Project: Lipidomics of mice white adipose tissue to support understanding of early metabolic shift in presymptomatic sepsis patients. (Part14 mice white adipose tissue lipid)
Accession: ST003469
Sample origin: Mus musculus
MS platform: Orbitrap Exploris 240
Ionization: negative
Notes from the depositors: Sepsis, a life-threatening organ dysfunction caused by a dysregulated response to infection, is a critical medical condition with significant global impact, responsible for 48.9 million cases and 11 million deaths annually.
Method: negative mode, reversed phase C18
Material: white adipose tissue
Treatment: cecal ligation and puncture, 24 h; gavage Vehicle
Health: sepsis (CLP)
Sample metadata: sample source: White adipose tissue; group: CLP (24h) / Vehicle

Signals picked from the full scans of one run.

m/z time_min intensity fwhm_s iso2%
239.949 13.51 3.6e5 10 -
1265.230 13.51 2.4e5 5 -
616.224 13.51 2.4e5 10 -
707.488 13.51 2.3e5 3 -
806.613 13.51 1.9e5 7 -
753.484 13.51 1.8e5 3 -
1025.256 13.51 1.5e5 5 -
634.577 13.52 1.2e6 3 -
710.330 13.52 1.1e6 5 93
760.346 13.52 1.1e6 5 96
1179.177 13.52 9.6e5 16 -
770.374 13.52 9.3e5 4 75
759.442 13.52 9.0e5 4 78
769.471 13.52 8.8e5 4 42
249.978 13.52 7.2e5 25 -
779.500 13.52 6.4e5 4 -
221.025 13.52 5.4e5 21 -
689.517 13.52 4.7e5 4 -
764.342 13.52 4.7e5 4 -
942.206 13.52 4.6e5 3 57
339.200 13.52 3.7e5 16 -
693.560 13.52 3.4e5 4 -
794.560 13.52 2.7e5 3 -
461.115 13.52 2.7e5 5 -
795.419 13.52 2.6e5 3 -
797.590 13.52 2.3e5 8 -
343.994 13.52 2.2e5 7 -
226.966 13.52 2.1e5 8 -
1090.127 13.52 1.8e5 7 -
371.065 13.52 1.7e5 8 -
209.834 13.52 1.6e5 8 -
446.905 13.52 1.6e5 7 -
508.876 13.52 1.6e5 9 -
720.359 13.53 6.2e5 3 50
833.189 13.53 5.4e5 3 74
726.625 13.53 5.2e5 4 -
311.169 13.53 5.2e5 7 -
639.502 13.53 4.8e5 3 -
761.480 13.53 4.8e5 4 -
492.109 13.53 4.6e5 10 98
714.325 13.53 4.0e5 5 -
502.137 13.53 3.9e5 11 -
733.426 13.53 3.9e5 4 -
941.206 13.53 3.7e5 4 -
711.463 13.53 3.5e5 4 -
205.840 13.53 3.4e5 10 -
743.455 13.53 2.9e5 4 -
504.135 13.53 2.8e5 5 -
229.920 13.53 2.7e5 4 -
757.505 13.53 2.7e5 4 -
1279.099 13.53 2.5e5 3 -
225.897 13.53 2.5e5 9 -
261.892 13.53 2.5e5 11 -
217.866 13.53 2.4e5 10 -
743.615 13.53 2.2e5 3 -
712.607 13.53 2.2e5 5 -
440.888 13.53 2.1e5 10 -
717.599 13.53 2.1e5 3 -
257.819 13.53 2.0e5 9 -
205.988 13.53 1.8e5 21 -
729.599 13.53 1.7e5 5 -
372.901 13.53 1.7e5 8 -
694.598 13.53 1.6e5 3 -
308.908 13.53 1.6e5 9 -
796.546 13.55 1.2e6 5 -
758.570 13.55 8.0e5 5 -
325.184 13.55 5.2e5 7 -
219.845 13.55 5.1e5 11 -
491.359 13.55 5.1e5 7 -
864.533 13.55 4.3e5 4 -
221.843 13.55 4.1e5 10 -
207.837 13.55 4.0e5 9 -
421.226 13.55 4.0e5 6 -
215.868 13.55 3.7e5 9 -
814.641 13.55 3.1e5 3 -
786.361 13.55 2.5e5 3 -
716.596 13.55 2.4e5 4 -
786.518 13.55 2.2e5 3 -
231.917 13.55 1.7e5 9 -
239.903 13.55 1.7e5 20 -
926.504 13.55 1.6e5 4 -
702.580 13.55 1.5e5 7 -
950.165 13.56 4.5e5 3 -
949.165 13.56 4.2e5 4 -
794.612 13.56 3.1e5 3 -
776.597 13.56 2.8e5 9 -
858.517 13.56 2.6e5 3 -
299.002 13.56 2.5e5 21 -
725.607 13.56 2.0e5 3 -
496.103 13.56 1.8e5 3 -
1128.175 13.57 1.0e6 3 -
806.104 13.57 8.8e5 5 -
1109.249 13.57 8.0e5 3 -
896.154 13.57 7.3e5 5 -
1140.201 13.57 6.9e5 3 -
1003.169 13.57 6.3e5 3 -
972.189 13.57 6.1e5 3 -
1138.204 13.57 5.7e5 3 -
1001.171 13.57 5.5e5 3 -
881.140 13.57 5.0e5 3 -
796.587 13.57 4.1e5 10 -
921.150 13.57 4.0e5 7 -
923.149 13.57 2.8e5 7 -
1233.200 13.57 1.8e5 3 -
846.667 13.58 4.4e5 5 -
1072.168 13.58 4.1e5 6 -
804.588 13.58 2.9e5 3 -
928.676 13.58 2.7e5 4 -
1012.139 13.58 1.7e5 3 -
1267.169 13.59 1.1e6 5 -
847.644 13.59 9.5e5 5 34
993.649 13.59 7.3e5 6 -
987.632 13.59 5.7e5 5 -
1055.620 13.59 3.7e5 5 -
1269.169 13.59 3.5e5 5 -
822.602 13.59 3.3e5 6 -
942.647 13.59 3.2e5 5 -
1071.167 13.59 3.2e5 6 -
915.633 13.59 3.0e5 5 -
1278.209 13.59 3.0e5 7 -
934.653 13.59 2.7e5 3 -
203.074 13.60 5.9e5 5 -
875.679 13.60 4.3e5 5 -
1002.596 13.60 4.1e5 3 -
1221.182 13.60 3.3e5 3 -
1289.171 13.60 3.0e5 10 -
846.561 13.60 3.0e5 2 -
1326.191 13.60 2.5e5 6 -
909.636 13.60 2.1e5 5 -
1301.167 13.60 2.0e5 5 -
1199.286 13.61 8.7e5 3 76
877.215 13.61 6.2e5 3 57
1229.210 13.61 6.0e5 10 -
1323.190 13.61 5.0e5 3 90
1061.637 13.61 3.1e5 5 -
227.494 13.61 3.1e5 5 -
201.071 13.61 3.0e5 5 -
1287.273 13.61 3.0e5 5 -
1322.187 13.61 2.7e5 4 -
1176.108 13.61 2.5e5 3 -
1220.178 13.61 1.7e5 3 -
872.683 13.62 6.8e5 5 -
1314.158 13.62 3.4e5 6 60
918.626 13.62 2.6e5 5 -
1312.161 13.62 2.6e5 3 -
1285.284 13.62 2.0e5 3 -
1223.182 13.62 1.5e5 10 -
834.623 13.63 1.1e6 6 20
593.122 13.63 7.8e5 5 -
899.647 13.63 7.2e5 4 -
1268.170 13.63 6.8e5 5 -
1277.207 13.63 6.0e5 5 -
908.228 13.63 3.9e5 5 -
967.633 13.63 2.5e5 3 -
1029.605 13.63 1.9e5 4 -
943.203 13.63 1.7e5 3 -
1252.147 13.64 1.1e6 4 -
698.568 13.64 1.1e6 6 -
905.228 13.64 8.3e5 4 -
1019.221 13.64 5.7e5 3 67
861.183 13.64 4.9e5 3 -
1181.177 13.64 2.3e5 5 -
889.196 13.64 2.0e5 2 -
231.932 13.64 1.9e5 16 -
937.111 13.64 1.5e5 3 -
754.575 13.65 9.2e5 6 17
1030.159 13.65 6.6e5 6 -
1099.193 13.65 5.5e5 9 -
1098.202 13.65 4.7e5 7 -
805.516 13.65 4.0e5 6 -
821.630 13.65 2.9e5 3 -
461.116 13.65 2.1e5 3 -
902.609 13.65 1.7e5 5 -
730.338 13.66 4.5e5 3 -
729.474 13.66 4.0e5 3 -
1097.201 13.66 3.9e5 8 -
738.370 13.66 3.9e5 3 -
726.625 13.66 3.8e5 3 -
728.340 13.66 3.8e5 3 -
795.487 13.66 3.2e5 5 -
740.369 13.66 3.0e5 2 -
695.541 13.66 2.5e5 3 -
1159.238 13.67 9.0e5 3 -
870.667 13.67 5.5e5 4 -
1227.226 13.67 4.3e5 3 -
748.609 13.67 3.0e5 3 -
738.581 13.67 1.9e5 3 -
785.458 13.67 1.7e5 5 -
955.673 13.69 3.4e5 3 -
912.639 13.69 3.2e5 3 -
870.620 13.69 2.4e5 5 -
722.587 13.69 2.1e5 8 -
781.594 13.69 1.8e5 6 -
239.903 13.69 1.6e5 15 -
1277.100 13.70 6.1e5 6 -
928.624 13.70 3.5e5 6 -
800.604 13.70 1.8e5 13 -
844.606 13.71 7.1e5 6 -
732.614 13.71 4.8e5 7 -
954.640 13.71 3.4e5 5 -
493.242 13.71 2.5e5 15 -
684.614 13.72 2.3e5 4 -
256.955 13.72 2.2e5 16 -
861.670 13.73 9.3e5 5 18
936.668 13.73 2.6e5 4 -
1206.062 13.73 2.5e5 5 60
1009.130 13.73 2.2e5 5 -
929.654 13.73 2.0e5 3 -
740.640 13.73 1.8e5 3 -
954.694 13.73 1.6e5 6 -
219.845 13.74 4.5e5 15 -
846.603 13.74 4.3e5 4 -
1076.117 13.74 3.0e5 4 67
210.950 13.74 2.5e5 16 -
668.584 13.74 2.4e5 4 -
1205.061 13.74 1.9e5 5 -
1084.148 13.74 1.9e5 3 -
1074.114 13.74 1.9e5 3 -
910.653 13.75 7.9e5 4 -
492.109 13.75 3.0e5 15 -
903.717 13.75 2.4e5 3 -
875.685 13.75 2.1e5 4 -
229.921 13.75 2.0e5 9 -
225.897 13.75 1.7e5 17 -
941.205 13.76 5.6e5 3 110
861.183 13.76 4.1e5 3 51
1072.168 13.76 2.0e5 4 -
299.002 13.76 1.8e5 15 -
715.574 13.76 1.8e5 5 -
263.889 13.76 1.6e5 16 -
788.359 13.76 1.6e5 3 -
616.224 13.76 1.5e5 14 80
521.082 13.77 4.7e5 4 29
1030.157 13.77 4.5e5 4 -
968.228 13.77 3.8e5 3 68
1097.199 13.77 2.5e5 4 -
1192.097 13.77 2.0e5 3 75
1430.119 13.77 1.7e5 11 50
255.822 13.77 1.7e5 14 -
207.837 13.78 4.0e5 11 -
1009.706 13.78 3.7e5 3 -
912.669 13.78 3.6e5 9 -
205.840 13.78 3.3e5 14 -
261.892 13.78 3.0e5 16 -
215.868 13.78 2.3e5 9 -
1333.125 13.78 1.7e5 5 -
257.819 13.78 1.6e5 14 -
231.917 13.78 1.6e5 14 -
949.163 13.79 9.3e5 5 78
697.615 13.79 5.8e5 5 -
494.106 13.79 3.1e5 15 -
877.125 13.79 3.0e5 3 -
1153.201 13.79 2.5e5 7 87
879.122 13.79 2.4e5 4 -
502.138 13.79 2.2e5 15 -
736.646 13.79 1.8e5 3 -
1428.120 13.79 1.7e5 14 -
209.834 13.79 1.6e5 14 -
664.589 13.81 6.2e5 4 -
1039.215 13.81 5.3e5 5 91
221.842 13.81 3.2e5 16 -
724.611 13.81 3.2e5 4 -
1325.104 13.81 2.8e5 3 40
654.560 13.81 2.6e5 3 -
753.514 13.81 2.0e5 4 -
871.665 13.81 1.8e5 5 -
638.573 13.82 1.0e6 3 13
778.617 13.82 1.0e6 4 -
727.621 13.82 7.1e5 4 -
706.560 13.82 5.0e5 4 -
655.563 13.82 4.8e5 4 -
628.544 13.82 4.3e5 4 37
732.575 13.82 3.6e5 3 -
681.579 13.82 2.9e5 3 -
1323.105 13.82 2.2e5 3 -
990.648 13.82 1.8e5 4 -
773.458 13.83 1.0e6 4 67
783.487 13.83 8.9e5 4 43
949.670 13.83 7.1e5 4 24
707.573 13.83 6.6e5 3 -
844.646 13.83 6.4e5 4 39
922.659 13.83 5.9e5 4 -
939.641 13.83 4.7e5 3 36
811.432 13.83 4.4e5 3 -
809.435 13.83 3.7e5 4 -
1101.257 13.83 3.4e5 4 101
808.577 13.83 3.2e5 4 -
1017.658 13.83 2.5e5 3 -
567.088 13.83 2.5e5 4 -
792.597 13.83 1.9e5 4 -
966.659 13.83 1.8e5 3 -
752.556 13.83 1.6e5 4 -
793.516 13.84 7.4e5 3 -
1145.095 13.84 6.8e5 3 85
682.600 13.84 4.3e5 7 -
750.585 13.84 3.9e5 5 -
699.589 13.84 3.9e5 5 -
726.624 13.84 3.7e5 6 -
461.116 13.84 3.6e5 4 -
803.105 13.84 2.9e5 3 -
725.607 13.84 2.7e5 7 -
927.678 13.84 2.3e5 5 -
1011.130 13.84 2.2e5 4 -
1010.131 13.84 2.0e5 5 -
1090.125 13.84 1.9e5 6 -
794.611 13.84 1.8e5 4 -
893.154 13.84 1.8e5 3 54
805.104 13.84 1.8e5 3 -
1191.097 13.84 1.6e5 7 -
1189.765 13.84 1.6e5 5 -
798.601 13.85 9.3e5 4 -
736.570 13.85 9.0e5 3 20
658.554 13.85 6.8e5 4 36
772.586 13.85 5.6e5 5 -
776.602 13.85 5.3e5 5 -
1169.238 13.85 2.6e5 4 96
1247.217 13.85 2.5e5 5 -
870.622 13.85 2.5e5 5 -
527.447 13.85 2.3e5 4 -
672.570 13.85 2.0e5 8 50
1269.224 13.85 1.9e5 35 -
866.588 13.85 1.7e5 5 -
708.615 13.86 9.5e5 5 -
818.628 13.86 4.4e5 5 46
896.642 13.86 3.9e5 3 -
833.675 13.86 3.6e5 5 -
1265.228 13.86 2.3e5 10 -
1473.344 13.86 1.7e5 3 -
698.585 13.87 4.3e5 6 -
1263.138 13.87 3.7e5 5 -
848.616 13.87 3.4e5 3 -
758.591 13.88 3.6e5 3 -
680.575 13.89 5.3e5 3 -
707.596 13.89 3.8e5 3 -
681.579 13.89 3.7e5 3 -
1268.229 13.89 2.1e5 18 -
809.503 13.89 2.1e5 5 -
1429.118 13.89 1.9e5 14 -
819.532 13.89 1.7e5 3 -
737.605 13.90 8.0e5 5 -
788.601 13.90 7.7e5 4 -
822.601 13.90 6.4e5 5 -
664.589 13.90 5.2e5 3 -
1169.238 13.91 4.8e5 3 87
674.608 13.91 4.3e5 5 -
871.691 13.91 3.8e5 5 -
1094.220 13.91 3.7e5 4 -
1352.224 13.91 2.3e5 4 -
1343.195 13.92 4.1e5 5 -
1037.235 13.92 4.0e5 3 95
203.074 13.92 3.6e5 3 -
824.616 13.92 3.5e5 6 -
1012.199 13.92 3.0e5 6 -
1091.222 13.92 2.7e5 5 -
1397.208 13.92 2.3e5 5 -
914.663 13.92 2.1e5 6 -
387.097 13.94 1.2e6 4 -
240.059 13.94 1.1e6 4 -
241.056 13.94 9.6e5 4 -
203.087 13.94 8.8e5 5 -
1273.304 13.94 7.7e5 3 91
951.234 13.94 7.1e5 3 63
521.083 13.94 5.8e5 3 -
1097.200 13.94 5.8e5 4 106
854.671 13.94 4.8e5 4 -
1027.250 13.94 4.6e5 2 -
298.047 13.94 4.3e5 3 -
1364.138 13.94 4.3e5 5 97
1387.178 13.94 4.0e5 4 76
1360.298 13.94 3.5e5 3 99
1293.199 13.94 2.7e5 3 -
1260.287 13.94 2.4e5 3 104
201.071 13.94 2.4e5 4 -
1359.302 13.94 2.2e5 3 -
936.111 13.94 1.8e5 5 -
1152.188 13.94 1.8e5 5 -
1099.270 13.94 1.6e5 5 -
1154.181 13.94 1.5e5 6 -
299.044 13.95 3.5e5 4 -
1102.256 13.95 2.9e5 4 -
1386.174 13.95 2.6e5 5 -
1101.259 13.95 2.4e5 4 -
924.669 13.95 2.4e5 7 -
1362.141 13.95 2.2e5 3 -
848.636 13.95 1.7e5 5 -
951.686 13.96 6.7e5 3 25
913.664 13.96 3.5e5 5 -
825.619 13.96 2.2e5 6 -
981.650 13.96 1.6e5 3 -
941.656 13.97 2.8e5 3 -
1194.162 13.98 8.8e5 3 69
1203.177 13.98 7.8e5 6 -
1192.163 13.98 6.3e5 3 -
1183.267 13.98 5.1e5 3 83
858.668 13.98 4.1e5 4 -
1202.192 13.98 3.9e5 3 -
1184.133 13.98 3.3e5 3 69
1212.222 13.98 2.5e5 3 80
1183.134 13.98 1.9e5 3 -
969.686 13.98 1.7e5 3 -
